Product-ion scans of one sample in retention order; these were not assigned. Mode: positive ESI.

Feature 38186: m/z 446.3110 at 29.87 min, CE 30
BEGIN PEAKS
	88.1120/999
	99.0442/400
	242.8903/284
	74.9050/271
END PEAKS

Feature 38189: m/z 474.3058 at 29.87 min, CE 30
BEGIN PEAKS
	88.1122/999
	143.8818/498
	148.4932/496
	241.3983/464
	139.0662/461
	233.7043/458
	52.1308/439
END PEAKS

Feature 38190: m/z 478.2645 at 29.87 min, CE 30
BEGIN PEAKS
	97.0650/999
	99.0438/970
	423.7022/787
	202.8437/741
	124.0613/732
END PEAKS

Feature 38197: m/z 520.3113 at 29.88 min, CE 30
BEGIN PEAKS
	95.0857/999
	167.3272/951
	293.2504/939
	277.6525/869
END PEAKS

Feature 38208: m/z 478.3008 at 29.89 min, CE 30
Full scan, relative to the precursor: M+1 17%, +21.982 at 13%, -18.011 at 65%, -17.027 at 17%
BEGIN PEAKS
	97.0645/999
	113.0594/928
	99.0439/921
	271.9093/856
	369.7705/788
	387.2414/774
END PEAKS

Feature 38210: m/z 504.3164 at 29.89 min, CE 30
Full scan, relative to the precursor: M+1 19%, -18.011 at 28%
BEGIN PEAKS
	88.1120/999
	97.0642/431
	198.2335/362
	240.7549/344
	121.1012/343
	91.0303/334
	151.1141/330
END PEAKS

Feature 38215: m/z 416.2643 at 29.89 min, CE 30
BEGIN PEAKS
	88.1120/999
	123.0803/375
	58.9924/331
	376.0982/323
END PEAKS

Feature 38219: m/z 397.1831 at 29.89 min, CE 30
BEGIN PEAKS
	308.4219/999
	129.9003/847
	58.6101/836
	300.5690/771
	57.8778/754
	197.1473/717
	147.3929/707
END PEAKS

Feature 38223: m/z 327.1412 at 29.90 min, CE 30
BEGIN PEAKS
	78.1130/999
	195.1003/792
	77.3508/790
	222.5218/784
	67.2395/739
END PEAKS

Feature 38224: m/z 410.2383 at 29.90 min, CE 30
BEGIN PEAKS
	126.2863/999
	61.3780/996
	363.8184/938
	173.2316/901
END PEAKS

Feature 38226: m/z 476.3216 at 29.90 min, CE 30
BEGIN PEAKS
	88.1122/999
	74.0965/761
	174.8291/624
	97.0645/614
	450.8586/575
	123.9914/574
	256.8809/563
END PEAKS

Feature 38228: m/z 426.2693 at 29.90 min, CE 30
BEGIN PEAKS
	413.3139/999
	97.0646/877
	88.1118/872
	141.1757/744
END PEAKS

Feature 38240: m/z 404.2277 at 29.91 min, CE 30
BEGIN PEAKS
	88.1119/999
	97.0651/481
	183.9939/356
	371.4225/336
	74.0960/330
END PEAKS

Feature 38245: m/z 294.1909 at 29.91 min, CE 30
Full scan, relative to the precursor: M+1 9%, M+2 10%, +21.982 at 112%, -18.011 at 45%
BEGIN PEAKS
	85.3516/999
	122.3209/952
	96.3078/896
	160.9162/893
	55.4445/889
	100.9705/870
	67.6005/865
END PEAKS

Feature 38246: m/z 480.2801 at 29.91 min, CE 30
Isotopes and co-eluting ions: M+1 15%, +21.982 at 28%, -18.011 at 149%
BEGIN PEAKS
	332.4937/999
	144.6661/894
	58.7496/814
	136.2854/764
	68.2185/737
	110.3748/719
END PEAKS

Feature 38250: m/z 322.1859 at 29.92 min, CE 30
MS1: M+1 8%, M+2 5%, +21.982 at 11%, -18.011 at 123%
BEGIN PEAKS
	57.0336/999
	129.8167/965
	142.5883/879
	194.6461/850
END PEAKS

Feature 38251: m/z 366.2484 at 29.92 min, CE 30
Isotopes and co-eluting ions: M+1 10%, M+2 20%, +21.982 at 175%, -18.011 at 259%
BEGIN PEAKS
	278.8006/999
	223.2207/968
	121.9678/960
	77.0879/959
	222.8883/827
	61.9745/822
END PEAKS

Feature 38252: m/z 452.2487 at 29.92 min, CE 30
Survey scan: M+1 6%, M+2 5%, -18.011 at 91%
BEGIN PEAKS
	103.4431/999
	245.9751/991
	55.9470/966
	67.1568/954
	85.1689/943
	50.7600/940
	110.0221/908
	216.6786/903
	237.3372/900
	84.5490/898
END PEAKS

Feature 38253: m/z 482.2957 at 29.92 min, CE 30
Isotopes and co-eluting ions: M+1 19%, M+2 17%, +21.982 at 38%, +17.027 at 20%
BEGIN PEAKS
	398.0286/999
	140.7560/988
	72.8355/974
	107.7410/960
	59.0498/900
	111.1924/890
	99.4242/885
	52.4005/884
END PEAKS

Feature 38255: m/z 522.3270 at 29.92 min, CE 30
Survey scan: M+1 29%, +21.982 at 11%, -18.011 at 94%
BEGIN PEAKS
	141.0923/999
	99.0441/979
	513.8196/959
	139.0751/867
	299.9064/804
	101.0595/800
END PEAKS

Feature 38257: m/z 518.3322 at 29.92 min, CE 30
BEGIN PEAKS
	88.1117/999
	198.4213/755
	219.1871/698
	150.6353/647
END PEAKS

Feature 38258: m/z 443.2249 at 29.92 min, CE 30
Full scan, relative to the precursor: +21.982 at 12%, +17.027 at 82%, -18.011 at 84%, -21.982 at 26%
BEGIN PEAKS
	165.9289/999
	102.8236/924
END PEAKS

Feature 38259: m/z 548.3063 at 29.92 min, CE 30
BEGIN PEAKS
	88.1122/999
	61.5694/682
	59.5921/611
	213.5568/553
END PEAKS

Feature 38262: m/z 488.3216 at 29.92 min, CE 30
BEGIN PEAKS
	88.1117/999
	380.0024/348
	293.7042/324
	356.1685/323
	86.0323/273
	97.0647/256
END PEAKS

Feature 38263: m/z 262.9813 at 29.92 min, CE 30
BEGIN PEAKS
	104.9920/999
	132.1387/198
	68.4283/154
	76.3452/149
	65.2666/141
	88.8598/136
END PEAKS

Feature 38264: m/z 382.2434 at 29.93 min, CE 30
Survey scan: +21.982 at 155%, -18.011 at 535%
BEGIN PEAKS
	131.3652/999
	244.3672/976
	88.4233/951
	212.6204/872
	173.6926/862
	149.7820/861
	302.5926/844
	162.5882/828
END PEAKS

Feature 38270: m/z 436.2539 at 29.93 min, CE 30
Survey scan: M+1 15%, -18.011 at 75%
BEGIN PEAKS
	99.0439/999
	431.6381/950
	119.1326/910
	83.3066/899
	55.7394/823
	176.8090/810
	90.4734/791
	229.3448/785
END PEAKS

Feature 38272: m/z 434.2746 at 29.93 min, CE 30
BEGIN PEAKS
	88.1115/999
	97.0652/861
	74.0966/812
	113.0593/576
	99.0437/471
END PEAKS

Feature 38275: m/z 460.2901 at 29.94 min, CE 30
BEGIN PEAKS
	88.1121/999
	448.0734/524
	123.0803/484
	326.3213/461
	91.0211/448
	71.8938/440
END PEAKS

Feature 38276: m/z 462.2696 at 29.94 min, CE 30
BEGIN PEAKS
	88.1119/999
	99.0440/446
	177.5276/384
	61.7293/363
	244.4955/352
	57.7032/340
	228.8232/334
	53.1180/315
	55.4487/305
END PEAKS

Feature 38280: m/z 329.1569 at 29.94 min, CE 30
BEGIN PEAKS
	183.0612/999
	112.0910/922
	83.0849/866
	118.9796/838
END PEAKS

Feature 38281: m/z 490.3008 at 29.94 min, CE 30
BEGIN PEAKS
	88.1122/999
	97.0650/807
	268.1974/490
	99.0441/456
	386.0207/442
	484.7219/423
	382.7254/410
END PEAKS

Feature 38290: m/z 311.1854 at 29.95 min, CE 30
BEGIN PEAKS
	308.0781/999
	65.0933/966
	220.0666/895
	127.9663/848
	75.9834/824
END PEAKS

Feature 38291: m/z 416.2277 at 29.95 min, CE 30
BEGIN PEAKS
	88.1120/999
	149.4273/512
	121.9393/503
	206.3806/461
	56.6641/432
	97.0785/415
	85.2248/406
	144.3436/405
	59.4893/404
	272.4066/390
	60.5031/388
END PEAKS

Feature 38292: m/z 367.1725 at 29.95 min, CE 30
BEGIN PEAKS
	147.2169/999
	367.1693/825
	170.9325/724
	113.5568/685
	61.1338/667
	66.5394/660
	109.1503/641
END PEAKS

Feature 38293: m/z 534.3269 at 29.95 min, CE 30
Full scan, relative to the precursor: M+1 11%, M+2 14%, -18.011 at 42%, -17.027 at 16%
BEGIN PEAKS
	59.0602/999
	99.0442/852
	88.1118/778
	97.0649/700
END PEAKS

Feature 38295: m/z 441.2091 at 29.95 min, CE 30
BEGIN PEAKS
	253.1516/999
	81.9344/995
	252.0210/981
	350.4032/925
	115.1439/845
END PEAKS

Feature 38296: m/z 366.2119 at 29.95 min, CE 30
BEGIN PEAKS
	133.5672/999
	83.5267/993
	91.4938/946
	74.2154/931
	98.8532/837
	118.5024/802
	117.9947/756
END PEAKS

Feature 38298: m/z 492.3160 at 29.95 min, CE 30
BEGIN PEAKS
	59.0603/999
	169.0859/850
	88.1117/802
	99.0437/799
	63.0546/765
	305.2053/754
END PEAKS

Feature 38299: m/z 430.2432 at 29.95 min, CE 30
BEGIN PEAKS
	88.1120/999
	239.5955/330
END PEAKS

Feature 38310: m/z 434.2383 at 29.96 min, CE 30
BEGIN PEAKS
	88.1117/999
	74.0965/954
	59.0602/778
	123.0809/704
	57.0698/534
	73.8829/443
	60.9512/440
END PEAKS

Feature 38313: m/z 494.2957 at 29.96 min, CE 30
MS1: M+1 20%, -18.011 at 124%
BEGIN PEAKS
	113.0602/999
	97.0647/849
	342.9437/783
	83.1118/779
	362.1142/774
	56.0335/773
	229.1852/764
	143.9671/752
END PEAKS

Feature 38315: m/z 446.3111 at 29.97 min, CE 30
BEGIN PEAKS
	88.1118/999
	91.4729/258
	87.4396/234
	196.6705/228
	99.3329/226
	427.5492/226
	64.6032/223
	159.5399/215
	80.6318/210
	87.7671/207
	70.6274/205
	51.6715/199
	287.9088/199
END PEAKS

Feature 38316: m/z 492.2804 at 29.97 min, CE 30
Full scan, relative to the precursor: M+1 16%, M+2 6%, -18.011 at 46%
BEGIN PEAKS
	88.1117/999
	99.0441/846
	363.1716/845
	101.0589/799
	59.0603/601
	97.0646/576
	217.9922/559
	86.0037/529
END PEAKS

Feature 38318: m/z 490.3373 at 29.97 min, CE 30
BEGIN PEAKS
	88.1117/999
	59.0604/538
	169.0862/423
	137.0961/409
	74.0962/379
	141.9734/371
	393.3857/359
	110.8569/348
END PEAKS

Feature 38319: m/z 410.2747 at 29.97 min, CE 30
BEGIN PEAKS
	186.9792/999
	111.3370/907
	91.2039/884
	78.7899/882
	102.8631/879
	249.5835/796
	60.5471/791
	74.3264/759
END PEAKS

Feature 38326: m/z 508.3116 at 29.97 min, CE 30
BEGIN PEAKS
	88.1119/999
	155.1253/760
	217.9032/736
	72.0912/659
END PEAKS

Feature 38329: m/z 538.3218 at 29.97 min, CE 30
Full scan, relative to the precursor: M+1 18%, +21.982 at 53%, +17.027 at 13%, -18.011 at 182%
BEGIN PEAKS
	219.9690/999
	142.9978/979
	536.7153/961
	91.9134/941
	116.8841/899
	336.7770/827
END PEAKS

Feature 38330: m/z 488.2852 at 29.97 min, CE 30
BEGIN PEAKS
	88.1121/999
	99.0441/563
	368.0465/484
	132.0190/433
	393.4062/373
	270.8552/372
	70.9844/368
	94.8997/324
END PEAKS

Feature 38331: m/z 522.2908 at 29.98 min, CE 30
BEGIN PEAKS
	117.6516/999
	212.0545/886
	71.6146/870
	211.7627/859
	190.7575/797
	76.7131/786
	55.9915/763
END PEAKS

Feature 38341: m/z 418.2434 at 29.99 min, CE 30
BEGIN PEAKS
	74.0963/999
	88.1120/978
	99.0443/614
	123.0802/592
	271.2477/488
	374.8401/468
END PEAKS

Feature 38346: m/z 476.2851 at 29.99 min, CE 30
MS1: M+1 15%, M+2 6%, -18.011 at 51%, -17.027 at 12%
BEGIN PEAKS
	88.1122/999
	74.0962/815
	373.9150/481
	58.0285/450
	180.1524/450
	160.1206/443
	59.0604/432
	101.0593/424
	195.2005/423
END PEAKS

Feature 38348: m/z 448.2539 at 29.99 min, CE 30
BEGIN PEAKS
	88.1118/999
	97.0644/280
	333.6250/204
	123.0799/189
	60.6560/186
	72.8332/173
	60.5374/142
END PEAKS

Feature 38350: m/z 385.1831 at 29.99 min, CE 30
BEGIN PEAKS
	97.0645/999
	64.9055/858
	113.0421/757
END PEAKS

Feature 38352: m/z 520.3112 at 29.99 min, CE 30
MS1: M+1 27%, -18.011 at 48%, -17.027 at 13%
BEGIN PEAKS
	88.1120/999
	74.9647/504
	97.0645/471
	102.1274/459
	132.0316/437
	141.0161/420
	147.1126/414
	268.0638/400
	58.9496/353
END PEAKS

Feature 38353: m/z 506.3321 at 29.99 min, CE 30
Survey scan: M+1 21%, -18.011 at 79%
BEGIN PEAKS
	88.1120/999
	99.0440/753
	97.0646/608
	451.5301/427
	123.0797/387
	283.3416/380
	101.0596/359
	55.0541/351
	75.9653/327
	82.0129/320
END PEAKS

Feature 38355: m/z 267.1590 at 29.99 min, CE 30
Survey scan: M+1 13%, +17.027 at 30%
BEGIN PEAKS
	55.1580/999
END PEAKS

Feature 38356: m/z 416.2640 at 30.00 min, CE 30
BEGIN PEAKS
	88.1121/999
	391.8776/405
	309.7236/404
	102.1276/386
	52.9800/365
	227.1588/361
	401.7208/360
	123.0814/357
	67.8922/319
END PEAKS

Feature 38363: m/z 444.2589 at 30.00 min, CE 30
BEGIN PEAKS
	88.1121/999
	72.0304/431
	260.2822/429
	52.9425/422
	89.0210/419
	116.9191/399
	66.9486/380
END PEAKS

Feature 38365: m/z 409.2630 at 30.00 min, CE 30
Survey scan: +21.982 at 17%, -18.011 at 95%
BEGIN PEAKS
	99.6423/999
	353.1042/888
	80.1207/880
	149.4134/850
END PEAKS

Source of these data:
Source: Caenorhabditis elegans
Mass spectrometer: Thermo Orbitrap ID-X Tribrid
Sample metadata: material: whole worms (day 1 adults); time: day 1 adult; medium: NGM plates with OP50, 51 mM NaCl; method: positive mode lipidomics, C18; genotype: osm-8(dr170) ptr-23(dr180) double mutant; sample source: C.Elegans tissue
Title: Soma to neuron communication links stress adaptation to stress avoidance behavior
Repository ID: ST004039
